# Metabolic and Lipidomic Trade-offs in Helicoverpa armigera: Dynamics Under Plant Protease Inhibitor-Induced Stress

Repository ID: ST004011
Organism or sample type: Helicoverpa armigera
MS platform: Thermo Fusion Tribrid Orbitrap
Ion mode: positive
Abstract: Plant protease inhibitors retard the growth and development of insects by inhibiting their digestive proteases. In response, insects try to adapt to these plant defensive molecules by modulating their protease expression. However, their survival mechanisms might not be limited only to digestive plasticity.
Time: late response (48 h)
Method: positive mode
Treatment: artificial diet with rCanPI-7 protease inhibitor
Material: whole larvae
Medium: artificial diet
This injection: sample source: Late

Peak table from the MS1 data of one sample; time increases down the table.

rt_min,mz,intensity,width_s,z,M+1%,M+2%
13.73,782.645,8.8e5,11,1,72,21
13.73,814.692,2.4e5,15,1,77,-
13.73,724.646,1.3e5,15,-,-,-
13.73,906.625,9.9e4,13,-,-,-
13.73,698.630,9.6e4,15,-,-,-
13.73,765.618,5.7e4,7,-,-,-
13.76,935.711,1.1e6,18,1,53,-
13.76,909.696,7.7e5,22,1,60,-
13.76,888.819,5.4e5,11,-,-,-
13.76,899.761,3.5e5,7,-,-,-
13.76,987.725,3.1e5,16,1,61,-
13.76,1026.846,2.2e5,11,1,63,-
13.76,920.813,2.0e5,7,-,-,-
13.76,955.810,1.8e5,16,-,-,-
13.76,889.690,1.8e5,16,-,-,-
13.76,914.698,1.5e5,18,-,-,-
13.76,438.379,1.2e5,85,-,-,-
13.76,1055.713,8.6e4,15,-,-,-
13.76,704.692,8.4e4,16,-,-,-
13.76,467.803,7.8e4,18,-,-,-
13.79,858.719,8.2e5,13,1,61,-
13.79,228.694,3.8e5,11,-,-,-
13.79,961.709,3.4e5,11,1,58,-
13.79,222.190,2.3e5,11,-,-,-
13.79,1052.862,2.3e5,16,1,72,-
13.79,228.697,1.8e5,15,-,-,-
13.79,977.696,1.8e5,16,1,70,-
13.79,956.806,1.7e5,22,1,55,-
13.79,222.441,1.5e5,11,-,-,-
13.79,222.193,1.4e5,15,-,-,-
13.79,228.948,1.0e5,18,-,-,-
13.79,575.504,7.6e4,23,-,-,-
13.79,1018.827,5.4e4,13,-,-,-
13.82,914.739,1.2e6,7,-,-,-
13.82,914.728,1.1e6,11,1,60,-
13.82,812.620,8.2e5,13,1,62,-
13.82,888.716,7.8e5,15,1,61,-
13.82,813.614,5.1e5,15,-,-,-
13.82,889.718,4.4e5,11,-,-,-
13.82,940.799,4.3e5,15,-,-,-
13.82,915.714,4.2e5,7,-,-,-
13.82,866.724,3.8e5,16,1,57,-
13.82,670.635,2.3e5,13,-,-,-
13.82,750.661,2.2e5,11,1,44,-
13.82,615.499,2.2e5,7,-,-,-
13.82,228.944,2.2e5,15,-,-,-
13.82,889.702,2.2e5,15,-,-,-
13.82,824.735,1.9e5,13,-,-,-
13.82,638.609,1.8e5,9,-,-,-
13.82,962.838,1.7e5,29,1,65,-
13.82,601.520,1.7e5,9,-,-,-
13.82,907.621,1.6e5,9,-,-,-
13.82,1123.700,1.6e5,16,-,-,-
13.82,523.379,1.5e5,9,-,-,-
13.82,555.856,1.2e5,15,-,-,-
13.82,502.317,1.2e5,65,-,-,-
13.82,299.258,1.2e5,29,-,-,-
13.82,222.444,1.2e5,15,-,-,-
13.82,496.421,1.2e5,29,-,-,-
13.82,857.757,1.1e5,15,-,-,-
13.82,897.697,1.1e5,15,-,-,-
13.82,764.607,1.1e5,9,-,-,-
13.82,429.089,8.8e4,11,-,-,-
13.82,951.680,8.6e4,16,-,-,-
13.82,340.358,8.0e4,24,-,-,-
13.82,468.390,7.7e4,51,-,-,-
13.85,850.751,1.1e6,14,1,63,21
13.85,892.740,7.0e5,13,-,-,-
13.85,840.688,6.1e5,9,-,-,-
13.85,197.081,5.0e5,11,-,-,-
13.85,802.692,4.4e5,20,-,-,-
13.85,868.681,3.2e5,16,1,57,-
13.85,696.651,3.1e5,11,1,41,-
13.85,833.585,3.0e5,9,1,51,-
13.85,203.163,2.4e5,11,-,-,-
13.85,535.379,2.1e5,9,-,-,-
13.85,645.488,1.9e5,11,-,-,-
13.85,740.656,1.8e5,7,-,-,-
13.85,777.619,1.8e5,15,1,41,-
13.85,874.673,1.6e5,7,-,-,-
13.85,467.316,1.4e5,9,-,-,-
13.85,603.442,1.4e5,11,-,-,-
13.85,577.426,1.3e5,11,-,-,-
13.85,203.413,1.2e5,11,-,-,-
13.85,399.253,1.2e5,11,-,-,-
13.85,834.756,9.6e4,11,-,-,-
13.85,331.190,9.4e4,11,-,-,-
13.85,914.880,8.7e4,11,-,-,-
13.85,696.688,8.1e4,13,-,-,-
13.88,881.722,6.8e5,14,-,-,-
13.88,840.708,5.1e5,14,1,59,26
13.88,855.706,2.0e5,18,-,-,-
13.88,956.830,1.5e5,25,-,-,-
13.88,717.602,1.4e5,9,-,-,-
13.88,203.166,1.3e5,11,-,-,-
13.88,822.635,1.3e5,25,1,69,-
13.88,511.829,1.1e5,20,-,-,-
13.88,714.555,9.6e4,11,-,-,-
13.88,1030.903,8.5e4,13,-,-,-
13.88,203.416,7.7e4,13,-,-,-
